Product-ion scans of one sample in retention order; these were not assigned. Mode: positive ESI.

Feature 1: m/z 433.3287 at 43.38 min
# Ion m/z | Rel. Int.
98.984 | 999
149.022 | 345
210.949 | 141
208.952 | 96
238.998 | 25
212.946 | 22
363.020 | 22

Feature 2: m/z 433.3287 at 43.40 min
# Ion m/z | Rel. Int.
275.067 | 999
289.068 | 915
141.056 | 722
127.045 | 658
320.905 | 460
85.114 | 328
322.881 | 293
293.117 | 276
307.200 | 249
148.936 | 173
415.353 | 152
318.921 | 55
370.249 | 55
210.930 | 54
321.800 | 53
416.337 | 53
388.248 | 52
345.076 | 52
140.149 | 35
208.880 | 32
414.503 | 31
279.237 | 27
373.366 | 26
239.071 | 21
167.055 | 20

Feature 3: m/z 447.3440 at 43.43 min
# Ion m/z | Rel. Int.
289.100 | 999
141.057 | 703
307.194 | 323
85.112 | 156
148.931 | 75
431.128 | 56
288.023 | 31
289.727 | 21

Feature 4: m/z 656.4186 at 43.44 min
# Ion m/z | Rel. Int.
499.237 | 999
555.299 | 627
611.361 | 147
443.174 | 52

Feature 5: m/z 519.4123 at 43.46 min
# Ion m/z | Rel. Int.
501.453 | 999
474.317 | 904
519.420 | 554
456.330 | 314
459.351 | 272
503.182 | 257
502.395 | 241
461.351 | 217
415.115 | 216
281.108 | 212
500.546 | 183
473.373 | 161
284.244 | 145
297.120 | 140
431.439 | 110
255.179 | 102
475.177 | 102
438.304 | 93
162.997 | 87
425.502 | 82
457.328 | 80
389.360 | 80
375.190 | 72
445.288 | 69
483.377 | 68
484.297 | 66
325.185 | 66
463.253 | 61
347.248 | 59
181.923 | 59
231.115 | 59
424.287 | 57
305.367 | 55
289.260 | 54
421.227 | 53
188.969 | 53

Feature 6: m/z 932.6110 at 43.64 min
# Ion m/z | Rel. Int.
286.988 | 999
287.992 | 147
304.999 | 43
268.978 | 22
770.468 | 20

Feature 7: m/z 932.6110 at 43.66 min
# Ion m/z | Rel. Int.
627.565 | 999
286.909 | 205
287.868 | 33
628.394 | 25
668.644 | 24
341.292 | 21

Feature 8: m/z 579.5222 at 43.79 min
# Ion m/z | Rel. Int.
266.235 | 999
265.251 | 741
240.211 | 424
239.168 | 421
267.255 | 358
248.279 | 197
322.302 | 176
505.575 | 173
323.337 | 155
241.227 | 140
247.231 | 135
135.061 | 107
151.093 | 93
321.361 | 88
222.245 | 73
249.239 | 72
149.162 | 68
137.059 | 68
165.148 | 66
523.558 | 66
221.245 | 63
123.113 | 58
561.603 | 58
150.129 | 51
121.077 | 45
136.046 | 41
124.095 | 38
166.203 | 38
177.140 | 34
138.157 | 31
192.171 | 28
178.138 | 28
223.251 | 26
324.377 | 25
209.203 | 24
304.225 | 24

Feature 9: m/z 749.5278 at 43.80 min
# Ion m/z | Rel. Int.
184.025 | 999
731.691 | 807
577.585 | 759
690.837 | 416
650.532 | 374
564.628 | 348
691.603 | 298
651.636 | 271
365.306 | 220
185.116 | 212
578.646 | 193
686.869 | 193
364.307 | 185
601.561 | 132
732.688 | 130
633.446 | 122
713.810 | 113
623.687 | 107
563.575 | 102
689.580 | 100
615.474 | 98
678.744 | 83
606.735 | 81
649.448 | 79
697.524 | 74
395.443 | 73
652.746 | 70
497.367 | 68
472.512 | 64
555.408 | 64
493.380 | 60
704.593 | 60
687.755 | 58
717.520 | 58
619.355 | 58
566.648 | 57

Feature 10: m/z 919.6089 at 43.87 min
# Ion m/z | Rel. Int.
624.442 | 999
799.598 | 202
901.887 | 184
219.102 | 97
362.257 | 95
659.680 | 90
787.685 | 66
859.642 | 46
579.479 | 42
658.633 | 40
346.359 | 38
564.555 | 38
874.871 | 33
884.125 | 32
526.352 | 32
410.124 | 27
651.786 | 25
743.714 | 24
902.908 | 24
885.730 | 21
568.531 | 21
465.969 | 21

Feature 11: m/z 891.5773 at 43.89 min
# Ion m/z | Rel. Int.
706.679 | 999
628.652 | 969
873.947 | 759
793.518 | 667
631.678 | 619
873.168 | 476
831.581 | 413
219.172 | 356
277.244 | 308
629.523 | 266
627.654 | 254
814.144 | 232
799.481 | 231
632.370 | 221
810.666 | 219
745.658 | 206
626.958 | 188
686.648 | 186
595.404 | 185
804.647 | 184
630.786 | 183
578.553 | 179
743.518 | 178
603.602 | 177
859.635 | 174
362.224 | 171
874.773 | 168
209.213 | 150
855.613 | 145
609.666 | 140
817.489 | 138
707.789 | 137
833.561 | 132
809.546 | 129
530.284 | 128
860.656 | 128

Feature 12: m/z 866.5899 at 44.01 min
# Ion m/z | Rel. Int.
681.628 | 999
609.545 | 421
258.078 | 305
652.577 | 259
765.613 | 159
803.610 | 151
848.714 | 127
622.627 | 105
807.713 | 98
808.733 | 91
682.439 | 90
806.681 | 79
785.707 | 54
821.686 | 42
625.561 | 41
849.792 | 39
673.700 | 38
184.107 | 36
578.498 | 35
259.292 | 31
802.579 | 31
776.671 | 29
517.288 | 29
542.202 | 28
649.446 | 28
561.661 | 27
597.943 | 26
726.795 | 25
621.619 | 25
238.008 | 25
795.713 | 24
579.295 | 24
518.536 | 24
577.437 | 24
810.558 | 23
766.562 | 23

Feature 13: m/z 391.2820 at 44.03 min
# Ion m/z | Rel. Int.
279.135 | 999
148.967 | 913
113.077 | 303
166.997 | 190
261.079 | 172
373.405 | 95
260.144 | 26

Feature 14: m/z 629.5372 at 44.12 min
# Ion m/z | Rel. Int.
342.346 | 999
341.361 | 579
343.347 | 514
270.214 | 59
344.262 | 44
269.240 | 43
203.235 | 34
396.355 | 28
271.233 | 24
204.142 | 21

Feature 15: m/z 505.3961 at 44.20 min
# Ion m/z | Rel. Int.
487.466 | 999
460.371 | 450
283.041 | 361
488.415 | 288
497.126 | 263
447.330 | 174
442.472 | 145
343.128 | 121
489.237 | 99
445.412 | 94
470.482 | 79
417.170 | 76
339.289 | 71
139.145 | 69
486.527 | 66
341.373 | 61
424.245 | 61
282.113 | 57
351.270 | 56
443.171 | 56
407.478 | 53
191.156 | 52
171.075 | 47
326.356 | 44
187.168 | 42
157.105 | 40
123.038 | 39
259.202 | 39
340.217 | 39
461.398 | 39
260.013 | 39
443.975 | 39
185.138 | 38
301.149 | 37
174.038 | 37
400.114 | 34

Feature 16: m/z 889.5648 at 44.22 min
# Ion m/z | Rel. Int.
629.697 | 999
628.742 | 311
627.739 | 183
871.790 | 119
704.681 | 113
343.334 | 50
831.683 | 40
630.505 | 34
813.563 | 33
830.796 | 32
585.430 | 30
341.386 | 29
829.701 | 29
344.391 | 28
870.862 | 27
604.615 | 24
269.296 | 23

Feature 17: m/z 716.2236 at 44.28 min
# Ion m/z | Rel. Int.
429.070 | 999
667.161 | 736
445.117 | 533
681.207 | 513
371.079 | 261
355.015 | 260
666.528 | 136
651.232 | 85
280.987 | 83
519.133 | 77
297.042 | 74
184.016 | 65
341.126 | 49
222.981 | 45
698.577 | 32
665.290 | 22

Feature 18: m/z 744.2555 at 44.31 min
# Ion m/z | Rel. Int.
429.107 | 999
445.143 | 371
667.128 | 354
681.234 | 291
355.068 | 252
371.116 | 220
519.182 | 62
341.039 | 60
651.190 | 56
281.082 | 53
297.086 | 43
688.475 | 37
184.077 | 32
684.553 | 29
222.968 | 26
503.123 | 21

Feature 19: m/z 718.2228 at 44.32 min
# Ion m/z | Rel. Int.
669.125 | 999
431.091 | 782
683.194 | 712
429.097 | 348
447.139 | 307
430.106 | 233
373.106 | 195
184.081 | 166
445.109 | 143
446.120 | 134
355.113 | 124
371.063 | 116
653.242 | 113
357.132 | 100
372.105 | 100
297.016 | 57
700.634 | 56
521.200 | 47
356.080 | 44
281.094 | 42
667.668 | 31
298.134 | 27
652.535 | 24
670.125 | 22
699.689 | 21
269.092 | 21
660.619 | 21

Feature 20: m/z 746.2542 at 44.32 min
# Ion m/z | Rel. Int.
431.087 | 999
669.007 | 607
683.352 | 462
430.139 | 409
447.147 | 369
429.144 | 364
184.029 | 207
357.044 | 195
373.170 | 147
355.123 | 139
446.211 | 133
371.159 | 125
445.227 | 105
356.057 | 104
372.122 | 92
653.332 | 91
728.630 | 81
575.640 | 73
521.250 | 69
520.195 | 58
299.098 | 47
297.183 | 39
651.960 | 37
343.021 | 36
223.124 | 35
669.812 | 34
341.198 | 34
283.138 | 30
207.024 | 30
342.128 | 29
682.142 | 28
727.560 | 28
505.261 | 25
605.682 | 25
281.103 | 25
195.121 | 22

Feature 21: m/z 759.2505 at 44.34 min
# Ion m/z | Rel. Int.
184.019 | 999
281.060 | 106
504.227 | 104
184.982 | 69
282.047 | 61
741.742 | 57
430.136 | 42
503.224 | 40
699.472 | 38
429.134 | 37
740.814 | 33
700.699 | 20

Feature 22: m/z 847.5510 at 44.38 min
# Ion m/z | Rel. Int.
662.728 | 999
829.812 | 620
675.696 | 306
184.109 | 277
787.663 | 264
661.683 | 186
802.712 | 177
603.663 | 163
789.751 | 139
644.616 | 129
811.757 | 111
507.385 | 106
221.052 | 93
565.445 | 81
195.033 | 79
558.301 | 78
576.653 | 72
735.320 | 69
771.485 | 63
630.803 | 60
627.627 | 59
744.635 | 58
784.840 | 57
455.462 | 57
578.740 | 57
761.582 | 56
605.832 | 54
773.864 | 54
679.903 | 53
611.870 | 53
640.668 | 53
369.254 | 52
701.819 | 52
185.150 | 51
748.923 | 50
500.169 | 50

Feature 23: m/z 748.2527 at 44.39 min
# Ion m/z | Rel. Int.
431.079 | 999
183.960 | 906
671.188 | 750
433.058 | 640
685.293 | 593
432.027 | 492
449.114 | 377
357.069 | 306
447.190 | 294
430.101 | 226
649.526 | 224
670.273 | 219
730.655 | 209
448.180 | 202
655.155 | 178
373.061 | 131
374.208 | 130
688.683 | 129
364.256 | 128
496.419 | 122
729.813 | 120
358.074 | 104
429.079 | 102
375.144 | 102
299.176 | 98
283.045 | 95
372.079 | 89
356.084 | 87
607.613 | 87
343.126 | 86
669.540 | 72
297.104 | 68
184.921 | 68
521.315 | 65
359.076 | 62
563.609 | 60

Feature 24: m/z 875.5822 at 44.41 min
# Ion m/z | Rel. Int.
624.470 | 999
799.581 | 544
564.352 | 169
783.678 | 153
219.141 | 150
743.553 | 133
828.547 | 69
579.426 | 66
857.825 | 57
346.279 | 44
793.658 | 43
690.835 | 43
742.606 | 42
362.321 | 41
524.377 | 38
217.123 | 31
686.463 | 30
782.682 | 28
845.687 | 28
581.395 | 26
787.659 | 23
800.650 | 22
630.515 | 21
625.379 | 21

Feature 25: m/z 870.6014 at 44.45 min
# Ion m/z | Rel. Int.
577.520 | 999
852.484 | 342
653.606 | 305
685.705 | 287
870.609 | 209
810.514 | 177
652.635 | 95
812.670 | 86
341.287 | 57
614.045 | 56
578.561 | 48
753.263 | 47
538.253 | 46
654.385 | 46
430.338 | 44
566.481 | 39
626.655 | 38
610.555 | 38
605.584 | 37
651.679 | 36
794.486 | 36
807.550 | 34
565.510 | 32
586.291 | 31
853.627 | 31
772.695 | 30
265.992 | 30
184.007 | 29
680.428 | 28
783.477 | 27
564.512 | 27
342.240 | 26
789.598 | 26
627.467 | 24
450.262 | 24
619.219 | 23

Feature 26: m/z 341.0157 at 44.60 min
# Ion m/z | Rel. Int.
324.935 | 999
285.320 | 443
323.219 | 281
267.298 | 187
322.288 | 126
95.017 | 113
109.027 | 108
281.273 | 102
81.082 | 99
97.073 | 88
123.142 | 86
295.234 | 80
326.140 | 62
136.991 | 53
305.187 | 51
111.063 | 49
296.172 | 45
83.088 | 43
249.253 | 42
299.235 | 41
284.291 | 39
253.237 | 38
280.323 | 38
73.080 | 36
139.140 | 34
151.155 | 33
165.201 | 33
298.365 | 33
207.194 | 32
247.201 | 31
177.144 | 30
312.256 | 26
229.225 | 24
263.282 | 22
103.074 | 21
149.191 | 21

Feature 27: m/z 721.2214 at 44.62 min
# Ion m/z | Rel. Int.
184.038 | 999
702.624 | 205
185.011 | 173
703.620 | 85
672.263 | 46
686.326 | 38
186.037 | 29
432.155 | 28

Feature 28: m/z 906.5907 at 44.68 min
# Ion m/z | Rel. Int.
429.138 | 999
848.755 | 650
888.784 | 405
355.151 | 344
601.783 | 299
341.128 | 271
721.786 | 245
287.047 | 211
889.840 | 206
806.692 | 196
819.687 | 195
356.132 | 156
430.190 | 133
847.717 | 117
871.736 | 116
606.614 | 112
646.674 | 109
825.811 | 107
281.161 | 107
681.481 | 105
627.869 | 100
503.189 | 93
489.105 | 89
585.614 | 85
880.770 | 80
644.632 | 77
439.459 | 77
594.710 | 75
846.847 | 71
834.392 | 69
870.010 | 66
664.692 | 65
341.956 | 62
630.593 | 61
373.289 | 61
620.406 | 60

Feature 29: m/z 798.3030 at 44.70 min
# Ion m/z | Rel. Int.
184.072 | 999
100.112 | 669
195.001 | 383
124.999 | 68
577.533 | 42
320.777 | 40
95.084 | 37
121.007 | 35
169.880 | 35
104.848 | 34
153.872 | 34

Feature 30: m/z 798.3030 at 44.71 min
# Ion m/z | Rel. Int.
613.552 | 999
580.560 | 796
625.692 | 586
579.619 | 575
603.684 | 552
184.093 | 488
780.550 | 453
626.618 | 358
578.647 | 357
194.906 | 353
581.723 | 347
779.716 | 322
577.534 | 266
604.669 | 155
739.725 | 140
599.427 | 130
643.606 | 86
789.126 | 86
656.631 | 83
710.658 | 79
717.640 | 77
703.523 | 74
781.679 | 72
465.354 | 62
736.845 | 59
700.763 | 59
711.681 | 55
429.187 | 55
478.397 | 54
763.871 | 52
448.371 | 52
734.909 | 52
668.520 | 49
753.864 | 49
697.688 | 48
585.544 | 48

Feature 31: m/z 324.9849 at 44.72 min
# Ion m/z | Rel. Int.
307.242 | 999
306.333 | 259
265.233 | 201
279.300 | 118
267.284 | 104
289.299 | 101
123.073 | 82
179.069 | 76
241.208 | 65
269.246 | 61
109.068 | 59
295.316 | 58
308.228 | 57
181.219 | 54
141.170 | 49
221.190 | 47
293.179 | 44
268.167 | 43
263.175 | 40
137.060 | 40
237.249 | 39
283.158 | 34
193.219 | 34
297.347 | 33
154.175 | 33
233.114 | 31
213.048 | 31
168.966 | 27
271.180 | 27
225.993 | 27
249.090 | 26
165.096 | 23
177.209 | 23
127.065 | 23
247.222 | 21

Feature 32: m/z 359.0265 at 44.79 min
# Ion m/z | Rel. Int.
341.112 | 999
314.171 | 819
317.135 | 502
271.075 | 375
342.225 | 343
299.271 | 210
323.288 | 170
269.010 | 169
296.226 | 141
123.088 | 123
324.326 | 120
300.284 | 115
329.812 | 111
295.116 | 110
275.062 | 105
316.348 | 96
235.265 | 81
256.177 | 80
270.137 | 78
267.207 | 70
313.295 | 69
342.982 | 66
301.114 | 66
315.120 | 63
236.151 | 61
281.281 | 59
230.010 | 58
268.010 | 57
197.182 | 55
132.990 | 54
115.076 | 53
245.188 | 51
242.902 | 47
149.141 | 47
175.118 | 46
198.214 | 45

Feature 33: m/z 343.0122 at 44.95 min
# Ion m/z | Rel. Int.
327.078 | 999
328.047 | 346
326.154 | 303
243.255 | 149
297.320 | 126
298.355 | 121
231.262 | 97
225.285 | 72
269.179 | 49
307.194 | 39
296.300 | 39
280.299 | 35
268.322 | 34
283.136 | 34
315.364 | 33
267.246 | 33
229.203 | 32
195.148 | 32
181.212 | 30
282.304 | 27
279.264 | 26
215.088 | 22
299.374 | 20

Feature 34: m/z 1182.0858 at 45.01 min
# Ion m/z | Rel. Int.
1165.095 | 999
700.998 | 700
601.051 | 383
573.136 | 172
673.180 | 165
1164.041 | 165
701.705 | 44
1182.074 | 35
648.458 | 31
785.568 | 30
1041.738 | 27
1124.024 | 23
931.646 | 22
755.811 | 22
1073.803 | 22
685.619 | 21
1128.822 | 20

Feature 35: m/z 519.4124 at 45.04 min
# Ion m/z | Rel. Int.
501.504 | 999
474.407 | 928
502.734 | 667
500.610 | 312
504.241 | 302
461.387 | 247
281.149 | 238
445.361 | 211
473.412 | 200
459.460 | 156
456.394 | 155
475.213 | 122
443.355 | 121
329.246 | 101
415.225 | 99
505.121 | 88
391.313 | 88
503.612 | 86
327.271 | 84
291.339 | 82
413.263 | 82
347.427 | 81
295.311 | 80
463.315 | 75
299.061 | 71
412.420 | 71
248.111 | 68
340.084 | 67
316.170 | 65
468.474 | 60
390.373 | 60
448.379 | 59
341.202 | 59
431.362 | 56
343.407 | 55
396.298 | 54

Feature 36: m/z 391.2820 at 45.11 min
# Ion m/z | Rel. Int.
279.074 | 999
148.905 | 899
113.070 | 314
260.973 | 225
166.963 | 225
373.266 | 63
279.972 | 24

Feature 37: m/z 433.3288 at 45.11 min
# Ion m/z | Rel. Int.
98.984 | 999
363.022 | 700
345.011 | 454
149.022 | 326
361.024 | 321
149.044 | 230
343.013 | 211
151.041 | 193
362.024 | 190
210.949 | 164
344.015 | 124
208.952 | 121
328.979 | 54
150.043 | 46
169.051 | 45
167.054 | 44
227.039 | 36
109.101 | 28
238.998 | 25
326.980 | 22

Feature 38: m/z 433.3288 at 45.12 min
# Ion m/z | Rel. Int.
345.013 | 999
275.070 | 795
289.057 | 756
141.048 | 529
127.015 | 449
343.003 | 433
320.881 | 318
343.978 | 274
322.898 | 250
85.079 | 212
307.211 | 203
293.101 | 184
148.936 | 139
99.135 | 131
415.306 | 102
345.936 | 57
319.027 | 40
414.371 | 38
210.911 | 36
416.372 | 29
363.106 | 25
321.910 | 24
375.337 | 24
388.279 | 24
342.044 | 23
373.241 | 21

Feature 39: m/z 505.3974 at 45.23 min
# Ion m/z | Rel. Int.
487.408 | 999
460.406 | 945
488.451 | 424
282.999 | 224
447.294 | 192
459.436 | 168
281.171 | 161
489.309 | 147
431.419 | 131
417.235 | 128
461.290 | 108
177.138 | 103
477.571 | 98
343.125 | 93
469.571 | 89
420.502 | 87
277.254 | 86
126.992 | 85
381.410 | 85
223.171 | 83
193.015 | 70
393.338 | 69
159.040 | 68
282.168 | 67
209.143 | 66
265.246 | 61
195.050 | 59
155.008 | 58
352.943 | 55
485.288 | 55
464.413 | 54
445.502 | 53
319.259 | 53
249.304 | 52
253.255 | 51
367.375 | 50

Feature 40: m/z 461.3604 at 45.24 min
# Ion m/z | Rel. Int.
289.055 | 999
303.160 | 672
155.091 | 575
141.074 | 488
307.136 | 236
99.047 | 194
149.057 | 193
321.256 | 190
445.310 | 172
444.688 | 69
113.114 | 47
443.485 | 46
301.694 | 45
83.096 | 28
255.178 | 28

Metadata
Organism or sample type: Mus musculus
MS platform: LTQ Orbitrap Velos Pro
Preparation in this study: Lung homogenized in ammonium bicarbonate; MPLEx chloroform/methanol extraction, lipid (organic) phase analysed by LC-MS/MS on LTQ Orbitrap Velos Pro, positive mode.
Time: 1 days
Method: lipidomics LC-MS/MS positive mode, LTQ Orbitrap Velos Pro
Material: lung
Dataset: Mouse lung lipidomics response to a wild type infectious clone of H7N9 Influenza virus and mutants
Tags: omics, lipidomics, H7N9
Accession: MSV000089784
